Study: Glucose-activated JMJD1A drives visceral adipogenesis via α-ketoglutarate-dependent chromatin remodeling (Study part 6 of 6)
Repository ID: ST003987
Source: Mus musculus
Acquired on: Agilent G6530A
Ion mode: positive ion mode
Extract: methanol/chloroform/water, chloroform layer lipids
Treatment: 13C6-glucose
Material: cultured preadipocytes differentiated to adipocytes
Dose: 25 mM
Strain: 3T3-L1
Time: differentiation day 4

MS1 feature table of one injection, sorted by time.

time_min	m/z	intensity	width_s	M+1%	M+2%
14.77	815.693	3.1e2	13	-	-
14.77	848.742	3.0e2	11	-	-
14.79	802.709	4.9e2	5	-	-
14.79	207.160	4.0e2	11	-	-
14.79	864.712	3.2e2	5	-	-
14.80	339.344	7.2e2	28	-	-
14.80	219.172	3.9e2	11	-	-
14.82	606.654	8.5e2	7	43	-
14.82	261.149	6.2e2	10	-	-
14.82	183.088	5.8e2	27	-	-
14.82	144.102	4.1e2	9	-	-
14.82	127.112	3.9e2	16	-	-
14.82	129.055	3.9e2	24	-	-
14.83	109.074	4.0e2	23	-	-
14.84	372.255	6.5e2	31	-	-
14.84	168.036	3.2e2	42	-	-
14.84	165.081	3.0e2	5	-	-
14.85	127.083	3.8e2	13	-	-
14.85	281.209	3.6e2	9	-	-
14.85	255.228	3.4e2	7	-	-
14.86	116.109	9.7e2	7	-	-
14.86	414.302	7.0e2	70	-	-
14.86	393.289	6.3e2	62	-	-
14.86	420.232	4.0e2	34	-	-
14.87	785.710	6.5e2	6	49	-
14.87	504.509	3.8e2	7	-	-
14.87	834.738	3.3e2	18	-	-
14.89	107.070	3.2e2	22	-	-
14.89	203.123	3.0e2	16	-	-
14.89	253.211	2.9e2	4	-	-
14.90	785.720	5.5e2	5	-	-
14.90	122.097	5.1e2	5	-	-
14.90	109.100	4.7e2	18	-	-
14.90	854.772	3.8e2	7	64	-
14.90	155.068	3.1e2	11	-	-
14.91	787.722	5.3e2	7	-	-
14.91	840.704	4.4e2	13	59	-
14.92	821.730	4.2e2	4	-	-
14.92	130.086	3.8e2	9	-	-
14.92	168.119	3.4e2	7	-	-
14.93	396.348	3.8e2	13	-	-
14.93	168.039	3.3e2	5	-	-
14.94	111.090	4.6e2	19	-	-
14.94	165.076	3.9e2	6	-	-
14.94	367.375	3.2e2	13	-	-
14.94	437.345	3.1e2	44	-	-
14.94	814.733	3.0e2	8	-	-
14.94	249.204	2.8e2	9	-	-
14.95	831.719	5.9e2	5	-	-
14.95	401.288	3.7e2	67	-	-
14.95	732.549	2.9e2	25	-	-
14.95	214.217	2.9e2	7	-	-
14.96	832.726	5.6e2	7	-	-
14.96	428.382	4.2e2	13	-	-
14.96	834.731	3.9e2	9	-	-
14.97	172.147	9.3e2	62	-	-
14.97	811.729	6.3e2	7	76	67
14.97	280.162	5.1e2	19	-	-
14.97	880.796	3.5e2	7	78	-
14.97	115.078	3.0e2	26	-	-
14.97	815.736	2.8e2	6	-	-
14.98	219.175	3.6e2	24	-	-
14.98	249.208	2.8e2	7	-	-
15.00	269.218	4.6e2	8	-	-
15.00	866.727	4.3e2	6	-	-
15.00	255.233	3.9e2	15	-	-
15.01	533.526	1.1e3	7	40	-
15.01	854.057	4.6e2	34	-	-
15.01	284.295	4.3e2	17	-	-
15.02	771.692	7.7e2	6	-	-
15.02	773.710	6.8e2	7	-	-
15.02	128.107	4.5e2	5	-	-
15.02	237.182	4.4e2	5	-	-
15.02	777.727	3.4e2	3	-	-
15.02	226.200	3.2e2	10	-	-
15.03	774.717	5.6e2	6	79	63
15.03	261.146	5.6e2	13	-	-
15.04	112.075	4.0e2	21	-	-
15.04	347.247	3.4e2	19	-	-
15.05	281.210	4.5e2	12	-	-
15.05	435.322	3.0e2	9	-	-
15.07	536.605	5.4e2	11	49	-
15.08	813.645	3.9e2	7	-	-
15.08	297.243	3.8e2	28	-	-
15.08	249.200	2.8e2	5	-	-
15.10	188.129	5.1e2	15	-	-
15.10	809.746	4.9e2	5	-	-
15.10	813.634	4.6e2	6	78	-
15.11	366.371	8.6e2	62	-	-
15.11	252.190	6.8e2	11	-	-
15.11	261.149	5.2e2	16	-	-
15.11	836.756	3.8e2	7	-	-
15.11	155.108	3.6e2	10	-	-
15.11	521.455	3.4e2	7	-	-
15.12	866.729	9.0e2	7	75	-
15.12	111.091	5.3e2	76	-	-
15.12	830.735	5.1e2	3	-	-
15.12	448.290	4.4e2	34	-	-
15.12	237.179	3.7e2	3	-	-
15.13	448.287	3.8e2	5	-	-
